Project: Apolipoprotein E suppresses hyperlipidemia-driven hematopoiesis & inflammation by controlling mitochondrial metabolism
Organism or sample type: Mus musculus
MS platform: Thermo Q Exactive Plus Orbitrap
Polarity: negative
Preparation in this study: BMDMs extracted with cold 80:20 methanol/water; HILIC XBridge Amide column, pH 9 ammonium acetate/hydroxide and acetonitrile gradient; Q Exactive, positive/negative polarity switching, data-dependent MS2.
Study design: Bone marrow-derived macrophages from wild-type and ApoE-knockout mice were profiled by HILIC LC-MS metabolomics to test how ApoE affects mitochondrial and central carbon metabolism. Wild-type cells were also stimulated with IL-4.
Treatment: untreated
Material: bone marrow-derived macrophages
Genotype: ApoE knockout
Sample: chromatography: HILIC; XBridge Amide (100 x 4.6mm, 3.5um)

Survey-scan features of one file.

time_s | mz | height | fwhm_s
173 | 299.1093 | 7.8e4 | 10
173 | 698.2913 | 5.7e4 | 10
173 | 79.9569 | 5.2e4 | 7
173 | 331.1226 | 4.9e4 | 7
173 | 304.0520 | 4.3e4 | 19
173 | 183.0049 | 4.2e4 | 8
173 | 310.1412 | 3.9e4 | 12
173 | 337.0964 | 3.2e4 | 17
173 | 301.1059 | 3.0e4 | 8
175 | 250.1451 | 8.4e5 | 10
175 | 314.0781 | 7.1e5 | 17
175 | 256.1193 | 7.0e5 | 13
175 | 137.8920 | 6.5e5 | 15
175 | 309.1745 | 6.3e5 | 15
175 | 869.5402 | 5.6e5 | 10
175 | 315.0753 | 4.2e5 | 17
175 | 671.2700 | 3.2e5 | 12
175 | 799.0152 | 2.8e5 | 8
175 | 465.2899 | 1.8e5 | 12
175 | 367.2149 | 1.7e5 | 25
175 | 77.2602 | 1.5e5 | 7
175 | 134.8890 | 1.3e5 | 8
175 | 425.2580 | 1.3e5 | 12
175 | 363.1256 | 1.2e5 | 8
175 | 199.8051 | 9.6e4 | 7
175 | 77.2590 | 9.2e4 | 7
175 | 282.9484 | 8.5e4 | 8
175 | 404.2195 | 7.7e4 | 8
175 | 347.1514 | 7.5e4 | 10
175 | 614.3120 | 6.8e4 | 7
175 | 317.1070 | 5.2e4 | 7
176 | 867.5251 | 1.0e6 | 10
176 | 865.5101 | 9.9e5 | 10
176 | 841.5107 | 8.8e5 | 10
176 | 843.5252 | 7.6e5 | 10
176 | 153.8688 | 3.6e5 | 12
176 | 817.5077 | 2.8e5 | 10
176 | 353.2009 | 2.5e5 | 12
176 | 155.8658 | 2.3e5 | 10
176 | 91.0222 | 2.0e5 | 17
176 | 251.1324 | 1.9e5 | 10
176 | 195.8111 | 1.2e5 | 8
176 | 218.9863 | 8.7e4 | 10
176 | 667.3197 | 6.7e4 | 7
176 | 446.1908 | 4.9e4 | 19
178 | 223.0285 | 8.9e5 | 12
178 | 240.0586 | 8.1e5 | 12
178 | 241.0567 | 7.1e5 | 12
178 | 225.0623 | 6.1e5 | 13
178 | 819.5234 | 5.4e5 | 10
178 | 349.2060 | 4.6e5 | 12
178 | 821.5381 | 3.3e5 | 10
178 | 426.9687 | 2.5e5 | 10
178 | 149.0097 | 2.4e5 | 13
178 | 795.5240 | 2.0e5 | 8
178 | 197.8081 | 1.5e5 | 8
178 | 387.0980 | 1.4e5 | 12
178 | 224.0277 | 1.3e5 | 15
178 | 225.0252 | 8.5e4 | 8
178 | 598.3143 | 7.0e4 | 7
180 | 462.0684 | 9.9e5 | 10
180 | 132.9004 | 9.5e5 | 13
180 | 653.3042 | 7.3e5 | 10
180 | 596.3355 | 5.6e5 | 8
180 | 166.0406 | 4.0e5 | 13
180 | 329.1911 | 3.2e5 | 13
180 | 249.1497 | 2.6e5 | 10
180 | 612.3327 | 2.2e5 | 7
180 | 443.2482 | 2.0e5 | 8
180 | 397.2268 | 2.0e5 | 12
180 | 240.0151 | 2.0e5 | 10
180 | 138.8902 | 1.8e5 | 13
180 | 628.3275 | 1.7e5 | 10
180 | 226.0182 | 1.5e5 | 7
180 | 711.3118 | 1.2e5 | 7
180 | 259.9550 | 1.2e5 | 8
180 | 409.4058 | 1.2e5 | 7
180 | 258.0257 | 1.2e5 | 7
180 | 215.0385 | 1.1e5 | 8
180 | 437.2588 | 1.1e5 | 7
180 | 411.2422 | 1.1e5 | 12
180 | 340.1078 | 9.8e4 | 12
180 | 315.1281 | 9.7e4 | 18
181 | 273.1273 | 9.0e5 | 10
181 | 194.9060 | 8.0e5 | 10
181 | 157.1235 | 7.9e5 | 12
181 | 230.9971 | 6.7e5 | 10
181 | 210.9318 | 3.6e5 | 8
181 | 196.8641 | 3.6e5 | 10
181 | 373.0970 | 3.4e5 | 8
181 | 198.8612 | 3.1e5 | 10
181 | 236.9531 | 2.7e5 | 8
181 | 237.1169 | 2.7e5 | 8
181 | 349.1698 | 2.6e5 | 12
181 | 307.1588 | 2.5e5 | 8
181 | 396.3491 | 2.4e5 | 8
181 | 264.1608 | 2.3e5 | 7
181 | 467.3059 | 1.9e5 | 8
181 | 335.1540 | 1.8e5 | 10
181 | 275.0360 | 1.8e5 | 8
181 | 321.1750 | 1.4e5 | 15
181 | 398.1049 | 1.3e5 | 8
181 | 195.9060 | 1.2e5 | 8
181 | 530.2500 | 1.2e5 | 5
181 | 200.8583 | 1.1e5 | 8
181 | 271.0411 | 1.0e5 | 8
181 | 245.1032 | 8.7e4 | 7
183 | 209.0855 | 1.0e6 | 10
183 | 233.1549 | 1.0e6 | 10
183 | 365.1402 | 9.6e5 | 8
183 | 212.9795 | 9.5e5 | 10
183 | 208.9348 | 8.1e5 | 10
183 | 221.1549 | 7.7e5 | 8
183 | 279.1275 | 6.8e5 | 8
183 | 512.2407 | 6.6e5 | 8
183 | 214.0723 | 5.9e5 | 10
183 | 393.2784 | 5.8e5 | 7
183 | 437.2415 | 4.4e5 | 7
183 | 229.0541 | 4.2e5 | 10
183 | 325.3117 | 4.1e5 | 8
183 | 390.2403 | 3.7e5 | 8
183 | 165.0195 | 3.6e5 | 10
183 | 335.1176 | 3.6e5 | 7
183 | 223.1013 | 3.6e5 | 10
183 | 461.2912 | 3.2e5 | 10
183 | 293.1431 | 2.7e5 | 8
183 | 341.1613 | 2.6e5 | 18
183 | 463.3076 | 2.6e5 | 10
183 | 367.3588 | 2.5e5 | 15
183 | 404.1510 | 2.3e5 | 8
183 | 235.1706 | 2.2e5 | 13
183 | 321.1384 | 2.2e5 | 10
183 | 403.1919 | 1.9e5 | 7
183 | 465.3224 | 1.7e5 | 7
183 | 399.3125 | 1.7e5 | 8
183 | 250.9818 | 1.6e5 | 7
183 | 383.2084 | 1.4e5 | 10
183 | 295.1225 | 1.4e5 | 18
183 | 456.9730 | 1.4e5 | 7
183 | 308.0448 | 1.4e5 | 8
183 | 286.9122 | 1.3e5 | 7
183 | 247.1705 | 1.3e5 | 7
183 | 256.0501 | 1.3e5 | 8
183 | 339.1645 | 1.2e5 | 7
183 | 381.1956 | 1.1e5 | 8
183 | 303.2004 | 1.1e5 | 7
183 | 223.0649 | 1.1e5 | 8
183 | 371.0667 | 1.0e5 | 12
183 | 86.0252 | 9.3e4 | 10
183 | 327.0677 | 8.0e4 | 10
183 | 299.0268 | 6.7e4 | 15
185 | 239.1654 | 1.0e6 | 12
185 | 277.1448 | 8.7e5 | 8
185 | 188.9865 | 7.3e5 | 8
185 | 416.0228 | 3.9e5 | 12
185 | 405.2078 | 3.7e5 | 7
185 | 437.2916 | 3.3e5 | 10
185 | 169.8341 | 2.9e5 | 15
185 | 361.1881 | 2.8e5 | 7
185 | 242.0344 | 2.7e5 | 10
185 | 309.1017 | 2.3e5 | 10
185 | 167.8370 | 2.3e5 | 18
185 | 413.2916 | 2.3e5 | 12
185 | 297.2074 | 2.2e5 | 13
185 | 271.1917 | 2.0e5 | 12
185 | 248.1658 | 2.0e5 | 7
185 | 785.4804 | 2.0e5 | 7
185 | 311.1868 | 1.9e5 | 17
185 | 307.1226 | 1.8e5 | 8
185 | 295.1918 | 1.7e5 | 10
185 | 439.3074 | 1.4e5 | 7
185 | 343.2496 | 1.4e5 | 12
185 | 275.1137 | 1.3e5 | 7
185 | 357.2654 | 1.2e5 | 8
185 | 171.8316 | 1.1e5 | 18
185 | 273.0980 | 1.0e5 | 7
185 | 371.2809 | 9.9e4 | 10
186 | 172.9916 | 8.1e5 | 8
186 | 415.3074 | 7.1e5 | 12
186 | 183.0049 | 6.8e5 | 8
186 | 257.1761 | 3.3e5 | 10
186 | 273.1709 | 2.8e5 | 13
186 | 275.1689 | 2.1e5 | 8
186 | 194.0825 | 2.1e5 | 7
186 | 211.0615 | 1.5e5 | 7
186 | 310.0605 | 1.4e5 | 8
186 | 322.1875 | 1.2e5 | 7
186 | 297.1352 | 1.2e5 | 12
186 | 385.2968 | 1.1e5 | 12
186 | 209.0492 | 1.1e5 | 8
186 | 251.1654 | 9.1e4 | 10
186 | 363.1494 | 7.9e4 | 7
188 | 162.9826 | 9.4e5 | 7
188 | 283.0800 | 6.6e5 | 8
188 | 228.0186 | 4.5e5 | 10
188 | 195.0700 | 4.3e5 | 8
188 | 269.1760 | 4.0e5 | 12
188 | 248.0203 | 2.9e5 | 8
188 | 311.1504 | 2.8e5 | 15
188 | 265.1116 | 2.8e5 | 10
